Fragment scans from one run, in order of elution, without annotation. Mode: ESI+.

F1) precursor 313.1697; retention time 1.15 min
strong (>30%): 215.117 295.042 294.269 266.113 289.687 294.093 283.035 219.238 177.084 267.210

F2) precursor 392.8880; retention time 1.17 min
strong (>30%): 268.098 149.032 269.164 278.907 375.188 267.129
medium (5-30%): 335.082 251.103 249.012 198.993

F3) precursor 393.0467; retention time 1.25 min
strong (>30%): 268.127 148.996
medium (5-30%): 375.260 267.109 279.061 269.115 335.250 268.310 251.089 376.968

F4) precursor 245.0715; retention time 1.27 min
strong (>30%): 120.077 201.035 225.039 215.141 217.133 227.062 207.055 186.187 209.058 226.055

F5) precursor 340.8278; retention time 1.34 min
strong (>30%): 283.199 265.212 285.166 267.141 323.106 217.204 243.120 297.173 309.897 255.238

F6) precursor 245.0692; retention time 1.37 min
strong (>30%): 215.069 186.222 209.100 217.135 227.034 225.004 188.970 200.167 131.076
medium (5-30%): 226.168

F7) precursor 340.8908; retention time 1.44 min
strong (>30%): 322.102 321.172 217.087 265.242 231.113 283.209 323.125 325.380 255.094 276.947

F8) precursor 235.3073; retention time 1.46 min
strong (>30%): 159.067 204.963 189.074 217.068 192.142 175.037 187.991 193.098 179.124 215.212

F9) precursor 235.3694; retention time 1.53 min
strong (>30%): 217.039 203.056 205.069 189.102 191.146 175.116 197.116 207.139 189.906
medium (5-30%): 165.115

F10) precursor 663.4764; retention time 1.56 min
strong (>30%): 607.268 551.294 608.307
medium (5-30%): 495.297 552.292 496.266 598.896 501.891 655.616 599.342

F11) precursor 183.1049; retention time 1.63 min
strong (>30%): 119.150 141.928 165.098 123.072 137.046 163.011 163.203
medium (5-30%): 105.084 139.896 109.014

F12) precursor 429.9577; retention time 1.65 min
strong (>30%): 310.097 384.176 313.255 147.030 332.723 401.989 370.024 334.234 366.049 367.103

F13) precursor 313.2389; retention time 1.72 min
strong (>30%): 295.067 109.110 215.254 277.075 256.053 297.102 163.099 295.950 257.215 266.135

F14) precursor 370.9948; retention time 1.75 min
strong (>30%): 259.026 129.107 147.007 241.041 351.258 355.167 311.181 333.231
medium (5-30%): 247.085 215.151

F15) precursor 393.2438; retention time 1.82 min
strong (>30%): 268.124 269.125 376.300
medium (5-30%): 267.126 281.135 377.241 335.131 211.122 265.099 307.120

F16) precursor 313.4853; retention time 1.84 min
strong (>30%): 137.100 296.298 227.144 173.020 109.146 221.084 294.926 231.097 281.974 237.205

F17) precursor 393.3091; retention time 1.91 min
strong (>30%): 268.135 269.158 267.107
medium (5-30%): 376.356 375.078 335.208 377.153 309.114 352.060 148.963

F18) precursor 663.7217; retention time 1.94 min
strong (>30%): 607.290 551.248 495.234 552.293
medium (5-30%): 496.257 607.459 608.216 608.383 551.399 497.256

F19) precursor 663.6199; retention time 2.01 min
strong (>30%): 607.278 551.261 552.313 608.306
medium (5-30%): 496.222 495.270 616.875 607.489 591.054 551.610

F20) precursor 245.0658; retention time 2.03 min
strong (>30%): 215.070 224.989 201.168 120.056
medium (5-30%): 225.200 217.066 209.098 186.078 226.990 227.178

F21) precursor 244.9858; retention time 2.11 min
strong (>30%): 217.108 215.142 227.110 225.105 120.104 183.146 129.053 200.255 202.022
medium (5-30%): 201.238

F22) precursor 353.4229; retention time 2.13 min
strong (>30%): 335.044 334.174 289.009 317.054
medium (5-30%): 335.986 214.954 306.943 311.016 244.962 332.261

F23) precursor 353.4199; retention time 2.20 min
strong (>30%): 335.017 334.127 317.012
medium (5-30%): 288.985 318.030 335.921 336.149 284.993 332.005 308.115

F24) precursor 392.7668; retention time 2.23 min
strong (>30%): 268.145 148.971 269.115 199.116
medium (5-30%): 279.055 350.035 376.100 149.143 372.979 374.973

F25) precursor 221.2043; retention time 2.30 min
strong (>30%): 160.927 160.053 195.897
medium (5-30%): 177.022 133.897 193.083 191.052 111.053 164.959 163.053

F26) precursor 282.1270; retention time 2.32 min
strong (>30%): 247.195 265.181 263.126 266.294 248.041 180.077 227.165 262.114 205.965 263.938

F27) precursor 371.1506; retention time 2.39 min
strong (>30%): 259.121 147.072 351.166 353.143 129.062 309.165 258.773 355.849 355.176 110.956

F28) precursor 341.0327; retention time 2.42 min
strong (>30%): 177.228 322.069 247.266 321.240 314.129 283.103 227.047 311.035 323.335 324.256

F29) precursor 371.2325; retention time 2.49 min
strong (>30%): 129.049 259.121 147.032 241.041 111.096
medium (5-30%): 354.093 323.225 342.112 351.171 235.964

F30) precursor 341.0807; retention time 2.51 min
strong (>30%): 229.037 321.084 297.162 325.144 312.281 296.136 193.197 323.058 121.125 248.140

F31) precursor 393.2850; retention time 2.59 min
strong (>30%): 268.127
medium (5-30%): 269.173 377.172 267.133 335.216 251.130 227.129 195.010 376.225 177.065

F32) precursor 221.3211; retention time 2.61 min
strong (>30%): 203.015 201.976 203.897 185.147 149.084 206.053 147.146 192.021 138.990 178.084

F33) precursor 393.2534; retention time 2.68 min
strong (>30%): 268.154 269.132
medium (5-30%): 335.161 148.952 267.031 351.210 375.227 391.741 374.793 278.068

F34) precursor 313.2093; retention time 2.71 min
strong (>30%): 277.134 295.171 255.103 137.109 297.151 159.089 200.013 296.241 293.133 199.201

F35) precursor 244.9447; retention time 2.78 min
strong (>30%): 227.093 215.060 201.083 217.099 186.114 120.128 173.053 225.916
medium (5-30%): 187.056 211.084

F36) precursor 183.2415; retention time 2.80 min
strong (>30%): 180.178 135.084 121.991 141.885 164.047 137.033
weak (<5%): 123.106

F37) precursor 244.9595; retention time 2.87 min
strong (>30%): 215.068 186.180 120.122 199.080 227.096 225.103 217.114 159.043 210.189
medium (5-30%): 201.086

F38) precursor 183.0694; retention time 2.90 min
strong (>30%): 110.959 141.882 142.059 161.834 163.113 123.116
medium (5-30%): 164.928 164.147 137.052

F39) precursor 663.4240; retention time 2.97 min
strong (>30%): 607.290 551.286 552.224 495.285
medium (5-30%): 608.230 643.926 496.235 536.109 551.429 608.441

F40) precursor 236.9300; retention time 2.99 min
strong (>30%): 153.097 219.004 189.102 217.017 191.074 192.976 157.101 137.120 199.053 147.129

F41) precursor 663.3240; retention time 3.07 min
strong (>30%): 607.253 551.226 608.258 552.236 495.248
medium (5-30%): 496.211 607.606 551.482 618.062 644.910

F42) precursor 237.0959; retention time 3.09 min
strong (>30%): 218.966 157.102 191.119 189.175 217.073 193.001
medium (5-30%): 219.146 179.011 133.072 176.123

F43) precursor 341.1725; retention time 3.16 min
strong (>30%): 322.084 321.129 265.205 312.992 247.216 323.070 109.084 229.195 256.110 281.984

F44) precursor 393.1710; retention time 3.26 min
strong (>30%): 268.134 376.083 267.178 148.998 375.262 278.993
medium (5-30%): 335.328 375.011 221.009 269.091

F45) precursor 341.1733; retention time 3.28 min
strong (>30%): 322.029 321.125 204.053 322.256 203.067 255.144 281.981 235.151 323.028 314.117

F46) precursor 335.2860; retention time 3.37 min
strong (>30%): 288.998 316.996
medium (5-30%): 261.046 289.995 318.010 271.021 205.004
weak (<5%): 243.003 272.068 219.001

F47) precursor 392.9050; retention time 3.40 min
strong (>30%): 268.148 376.023 377.044 267.115 251.213 148.978 269.152
medium (5-30%): 345.075 375.144 346.111

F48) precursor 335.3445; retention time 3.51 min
strong (>30%): 316.995 289.089 290.022 261.946 252.084 286.783 165.132 276.991 301.093 314.210

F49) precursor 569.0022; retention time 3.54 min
strong (>30%): 539.952 494.197 550.121 523.934 527.401 552.078 544.388 476.957 552.930 310.162

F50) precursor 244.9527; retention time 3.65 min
strong (>30%): 227.108 225.029 215.098 201.111 225.913 185.068 217.058 120.120 209.098 167.904

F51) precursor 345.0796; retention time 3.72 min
strong (>30%): 313.059
medium (5-30%): 169.075 314.034 327.112
weak (<5%): 325.064 267.042 289.036

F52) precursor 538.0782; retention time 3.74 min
strong (>30%): 462.046 346.940 521.089 429.924 520.073 518.987 418.076 521.953 416.103 478.244

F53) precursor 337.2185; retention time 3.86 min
strong (>30%): 301.012 273.034 318.979 290.999
medium (5-30%): 302.021 274.073 259.046 292.007 319.954
weak (<5%): 262.980

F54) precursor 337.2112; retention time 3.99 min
strong (>30%): 301.016 273.039 291.053 319.006
medium (5-30%): 302.009 274.043 259.021 292.079
weak (<5%): 319.987 261.959

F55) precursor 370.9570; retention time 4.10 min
strong (>30%): 327.144 355.124 353.063 354.071 335.004 313.042
medium (5-30%): 259.068 350.969 351.202 311.086

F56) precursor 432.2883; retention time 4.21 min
strong (>30%): 403.094 415.142
medium (5-30%): 414.151 413.135 416.227 404.167 311.070 359.077 335.120 369.207

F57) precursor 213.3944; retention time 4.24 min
strong (>30%): 195.112
medium (5-30%): 175.070 167.069 127.061 161.054 135.094 165.081 194.111 115.116 139.084

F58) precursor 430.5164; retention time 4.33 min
strong (>30%): 267.141 398.248 234.093 412.240
medium (5-30%): 411.085 368.215 249.130 413.015 413.332 169.052

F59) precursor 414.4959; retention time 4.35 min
strong (>30%): 371.179 399.142
medium (5-30%): 205.103 395.029 301.094 397.077 368.064 355.055 297.116
weak (<5%): 396.103

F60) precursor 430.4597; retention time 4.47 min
strong (>30%): 412.221 413.070 411.198 386.098 401.020 384.961 389.161 310.120
medium (5-30%): 245.061 280.272

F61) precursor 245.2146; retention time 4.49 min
strong (>30%): 120.091 217.095 187.139 215.086
medium (5-30%): 216.067 194.022 200.160 201.020 224.851 225.029

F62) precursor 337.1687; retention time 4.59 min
strong (>30%): 169.087
medium (5-30%): 151.116
weak (<5%): 170.128 289.022 319.090 317.134 291.040

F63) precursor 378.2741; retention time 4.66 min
strong (>30%): 334.072 359.085 361.141 360.099
medium (5-30%): 341.046 350.018 340.077 293.151 357.920 209.015

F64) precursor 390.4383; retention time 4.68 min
strong (>30%): 362.098 347.093
medium (5-30%): 375.106 363.103 348.101 346.097 239.948 372.093 307.090 361.132

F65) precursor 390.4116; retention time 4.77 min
strong (>30%): 362.129 371.163 347.080 353.124
medium (5-30%): 373.176 372.115 148.998 375.051 374.199 347.967

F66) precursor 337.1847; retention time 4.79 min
strong (>30%): 319.099 261.906 301.069 298.834 276.109
medium (5-30%): 169.053 272.995 320.200 292.956 317.065

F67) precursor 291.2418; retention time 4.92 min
strong (>30%): 273.051 261.026 247.017 271.091 262.914
medium (5-30%): 207.057 217.115 169.210 273.306 271.991

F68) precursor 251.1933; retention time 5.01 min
strong (>30%): 209.075
medium (5-30%): 233.063 215.118 231.065 207.096 222.949 172.987 163.161 167.128
weak (<5%): 222.115

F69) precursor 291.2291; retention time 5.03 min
strong (>30%): 271.101 272.022 273.168 272.968 247.037 253.151 234.932 210.030
medium (5-30%): 105.022 173.053

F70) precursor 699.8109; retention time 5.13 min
strong (>30%): 681.800 679.847
medium (5-30%): 682.776 680.832 662.859
weak (<5%): 663.837 681.349

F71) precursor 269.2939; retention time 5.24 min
strong (>30%): 251.090 209.117 207.049 225.054 141.034 233.070
medium (5-30%): 219.089 165.053 175.053 252.076

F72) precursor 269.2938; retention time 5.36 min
strong (>30%): 251.078 209.091 207.071 233.094 141.076
medium (5-30%): 225.073 185.040 139.034 219.064 165.074

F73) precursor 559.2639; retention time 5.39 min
strong (>30%): 291.110 531.185
medium (5-30%): 541.118 292.063 503.208 543.214 540.178 532.197 542.083 205.073

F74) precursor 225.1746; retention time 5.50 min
strong (>30%): 205.015 181.027 207.096
medium (5-30%): 192.105 193.065 147.040 165.049 149.022 130.991 206.204

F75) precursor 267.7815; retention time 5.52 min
strong (>30%): 225.078
medium (5-30%): 167.065 207.045 224.065 139.050 226.058 111.091 179.062
weak (<5%): 208.040 249.059

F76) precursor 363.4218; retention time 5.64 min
strong (>30%): 187.075 345.178 215.077 175.054 200.995 217.102 211.118 199.062 346.160 159.100

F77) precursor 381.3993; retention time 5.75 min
strong (>30%): 363.161
medium (5-30%): 362.154 345.173 364.184 335.214 217.109 282.179 293.124 353.357 321.054

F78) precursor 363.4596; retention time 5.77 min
strong (>30%): 345.136 223.056 335.199 327.217 346.151 273.056
medium (5-30%): 187.043 305.132 344.129 251.059

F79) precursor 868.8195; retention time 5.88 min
strong (>30%): 706.429 722.409 398.323 723.402 707.396
medium (5-30%): 399.330 724.365 708.400 560.373
weak (<5%): 380.342

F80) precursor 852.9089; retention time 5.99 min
strong (>30%): 706.400 707.391
medium (5-30%): 398.312 708.400 399.283
weak (<5%): 380.340 560.344 561.440

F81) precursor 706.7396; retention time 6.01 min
strong (>30%): 560.358 398.328 561.353
medium (5-30%): 399.311 380.301 562.334
weak (<5%): 366.331

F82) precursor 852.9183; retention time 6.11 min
strong (>30%): 706.422 707.392
medium (5-30%): 398.337 850.480 708.308
weak (<5%): 399.344 704.331 560.310 833.228 834.312

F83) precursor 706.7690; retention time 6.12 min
strong (>30%): 560.307 561.299 398.377
medium (5-30%): 399.370 562.304 381.272
weak (<5%): 380.219 505.251 537.842 412.181

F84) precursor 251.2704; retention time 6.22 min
strong (>30%): 168.051 167.040 209.117 139.083 233.090
medium (5-30%): 205.074 191.069 193.024 111.076 173.073

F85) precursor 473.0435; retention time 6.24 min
strong (>30%): 455.202 453.200 437.238
medium (5-30%): 419.191 454.269 435.194 456.214 417.217 438.192 436.168

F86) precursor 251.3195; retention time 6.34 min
strong (>30%): 139.069 209.075 168.064 167.039 231.080 205.055 233.057 191.100 161.074 173.139

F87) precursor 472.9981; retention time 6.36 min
strong (>30%): 453.204 455.196 437.212 435.198 454.204
medium (5-30%): 456.235 419.229 436.209 401.180 438.243

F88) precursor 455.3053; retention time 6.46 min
strong (>30%): 437.220 419.230
medium (5-30%): 436.239 438.271 435.211 281.120 297.047 409.199 279.182 299.103

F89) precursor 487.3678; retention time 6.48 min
strong (>30%): 469.228 451.210
medium (5-30%): 470.110 471.203 468.163 415.130 433.247 453.198 423.213 452.159

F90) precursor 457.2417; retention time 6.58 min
strong (>30%): 439.223 421.227 437.233 438.266
medium (5-30%): 440.202 403.237 419.218 420.166 283.168 385.197

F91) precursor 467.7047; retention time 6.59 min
strong (>30%): 451.202 449.155 431.222
medium (5-30%): 433.212 450.167 323.134 441.195 423.223 413.233 439.213

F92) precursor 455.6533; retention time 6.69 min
strong (>30%): 437.215 421.218 439.208 419.211 438.196
medium (5-30%): 281.143 279.095 403.231 351.143 367.131

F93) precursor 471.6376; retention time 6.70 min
strong (>30%): 453.202 435.184 454.226
medium (5-30%): 455.244 425.241 297.086 437.205 279.138 383.163 355.145

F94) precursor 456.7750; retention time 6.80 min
strong (>30%): 439.196 437.196 421.227 440.248
medium (5-30%): 419.189 283.153 438.255 369.173 409.203 311.153

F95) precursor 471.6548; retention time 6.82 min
strong (>30%): 453.216 435.199
medium (5-30%): 455.185 454.212 452.211 436.163 325.144 434.274 279.121 437.199

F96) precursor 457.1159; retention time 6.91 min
strong (>30%): 437.206 439.224 419.197 421.213 438.221
medium (5-30%): 440.245 420.229 281.140 403.233 401.202

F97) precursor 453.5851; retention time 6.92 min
strong (>30%): 435.204 437.261 436.228 417.202
medium (5-30%): 419.234 383.136 434.238 297.134 279.129 365.149

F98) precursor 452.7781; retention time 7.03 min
strong (>30%): 435.208 433.200 417.178
medium (5-30%): 436.229 434.188 365.074 295.114 323.127 405.171 347.095

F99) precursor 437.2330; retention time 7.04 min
strong (>30%): 417.177 419.196 418.158
medium (5-30%): 407.215 279.111 347.130 420.225 323.086 409.285 281.111

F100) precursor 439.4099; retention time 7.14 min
strong (>30%): 421.218 283.133 403.191
medium (5-30%): 420.206 422.201 419.198 281.080 391.226 369.161 323.101

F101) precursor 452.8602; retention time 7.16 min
strong (>30%): 435.188 433.209 417.223
medium (5-30%): 436.216 295.080 407.256 279.118 434.190 337.178 325.152

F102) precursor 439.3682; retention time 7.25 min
strong (>30%): 421.205 403.201 422.246
medium (5-30%): 420.219 283.148 281.099 419.199 333.210 409.221 297.157

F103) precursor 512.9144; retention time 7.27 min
strong (>30%): 387.180 495.208 493.191 369.151 494.230
medium (5-30%): 496.174 388.181 455.187 441.179 497.289

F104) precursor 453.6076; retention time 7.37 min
strong (>30%): 435.223 437.222
medium (5-30%): 436.185 417.238 293.040 419.222 295.141 434.190 407.203 279.093

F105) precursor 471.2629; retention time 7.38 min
strong (>30%): 453.191 435.196
medium (5-30%): 451.195 452.191 309.100 436.187 454.229 401.179 279.106 433.213

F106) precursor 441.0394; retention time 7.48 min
strong (>30%): 421.252 423.239 405.232 422.235
medium (5-30%): 424.233 313.217 403.258 353.195 311.224 406.282

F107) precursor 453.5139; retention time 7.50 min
strong (>30%): 435.208 437.204
medium (5-30%): 436.193 417.211 419.126 407.182 434.177 418.216 389.234 425.201

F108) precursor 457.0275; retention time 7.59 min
strong (>30%): 437.226 439.232
medium (5-30%): 438.218 419.217 421.222 440.244 420.253 369.145 299.143 401.245

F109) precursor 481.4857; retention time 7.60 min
strong (>30%): 410.147 422.150 465.257 463.192 423.190
medium (5-30%): 425.206 411.163 409.141 413.172 462.155

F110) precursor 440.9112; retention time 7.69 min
strong (>30%): 421.226 405.242 423.239 422.194 387.214 291.160
medium (5-30%): 424.279 403.234 281.135 406.233

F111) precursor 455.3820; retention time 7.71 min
strong (>30%): 437.209 419.198
medium (5-30%): 436.206 439.225 281.097 438.208 401.238 309.116 420.264 421.150

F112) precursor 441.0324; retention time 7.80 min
strong (>30%): 421.238 423.229
medium (5-30%): 422.234 403.233 405.247 424.241 323.177 283.115 387.293 393.226

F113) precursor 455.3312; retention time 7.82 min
strong (>30%): 437.243 435.211 419.241
medium (5-30%): 438.264 436.180 407.301 439.239 401.242 420.200 409.224

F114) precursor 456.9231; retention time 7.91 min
strong (>30%): 439.228 437.215 421.231
medium (5-30%): 440.201 438.214 419.222 403.238 411.284 299.129 165.155

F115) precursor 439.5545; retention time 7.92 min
strong (>30%): 421.231 423.255
medium (5-30%): 403.201 405.214 422.251 420.193 281.118 283.134 393.224 333.138

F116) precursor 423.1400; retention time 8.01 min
strong (>30%): 405.219 403.212 353.171
medium (5-30%): 335.211 404.264 351.158 406.232 243.105 257.105 337.182

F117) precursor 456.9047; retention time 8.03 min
strong (>30%): 437.239 439.218
medium (5-30%): 421.262 438.229 419.235 229.101 409.202 440.254 420.289 297.124

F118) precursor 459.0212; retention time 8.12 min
strong (>30%): 441.248 439.276
medium (5-30%): 442.204 353.189 421.272 423.236 325.188 313.169 440.236 413.249

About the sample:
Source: Fungi
MS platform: amaZon X
Preparation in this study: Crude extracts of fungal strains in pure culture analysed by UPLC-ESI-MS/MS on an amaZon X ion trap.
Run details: material: crude extract of pure fungal culture; method: UPLC-ESI-MS/MS, amaZon X; setting: root endosphere isolate
Dataset: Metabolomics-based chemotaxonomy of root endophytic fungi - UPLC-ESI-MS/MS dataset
